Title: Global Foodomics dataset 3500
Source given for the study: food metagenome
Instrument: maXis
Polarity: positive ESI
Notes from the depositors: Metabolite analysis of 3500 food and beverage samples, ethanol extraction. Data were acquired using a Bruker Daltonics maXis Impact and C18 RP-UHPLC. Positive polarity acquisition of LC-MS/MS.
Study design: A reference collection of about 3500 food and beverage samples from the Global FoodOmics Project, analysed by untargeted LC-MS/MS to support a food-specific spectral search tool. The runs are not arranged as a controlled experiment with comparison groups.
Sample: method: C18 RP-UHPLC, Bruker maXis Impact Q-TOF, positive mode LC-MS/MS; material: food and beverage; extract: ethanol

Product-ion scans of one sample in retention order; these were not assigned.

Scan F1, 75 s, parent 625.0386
strong (>30%): 622.0286
medium (5-30%): 540.0053 623.0311
weak (<5%): 393.9701 455.9871 475.9938 477.9898 558.0167

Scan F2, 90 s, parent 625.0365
strong (>30%): 622.0284
medium (5-30%): 540.0059 623.0316
weak (<5%): 393.9702 455.9873 475.9941 477.9894 558.0166

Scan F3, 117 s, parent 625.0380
strong (>30%): 622.0287
medium (5-30%): 540.0063 623.0316
weak (<5%): 393.9717 455.9872 475.9937 477.9894 558.0177

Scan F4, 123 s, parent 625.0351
strong (>30%): 622.0289
medium (5-30%): 540.0060 623.0320
weak (<5%): 393.9711 455.9884 475.9929 477.9895 558.0170

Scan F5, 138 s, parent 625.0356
strong (>30%): 622.0286
medium (5-30%): 540.0062 623.0315
weak (<5%): 393.9704 455.9877 475.9936 477.9891 558.0159

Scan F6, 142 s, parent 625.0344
strong (>30%): 622.0285
medium (5-30%): 540.0058 623.0314
weak (<5%): 393.9715 455.9873 475.9940 477.9886 558.0169

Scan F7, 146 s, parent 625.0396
strong (>30%): 622.0286
medium (5-30%): 540.0062 623.0314
weak (<5%): 393.9698 455.9881 475.9934 477.9892 558.0168

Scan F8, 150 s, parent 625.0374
strong (>30%): 622.0287
medium (5-30%): 540.0062 623.0314
weak (<5%): 393.9705 455.9876 475.9942 477.9888 558.0161

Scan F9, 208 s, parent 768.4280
strong (>30%): 169.0961 343.1969 511.2871 693.3928 768.4246
medium (5-30%): 256.1268 268.1645 337.1896 426.2330 694.3956

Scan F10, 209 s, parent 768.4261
strong (>30%): 169.0963 337.1889 343.1979 511.2861
medium (5-30%): 268.1658 344.2026 426.2321 512.2882 693.3917 768.4244

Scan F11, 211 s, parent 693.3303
strong (>30%): 203.1012
medium (5-30%): 153.1015 201.1040 204.1043 229.1008 235.1428 334.1411 360.1898 431.1926 432.1982

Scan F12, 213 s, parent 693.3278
strong (>30%): 203.1014
medium (5-30%): 201.1049 204.1069 229.1020 235.1444 263.1404 360.1877 431.1983 432.1968 622.0204
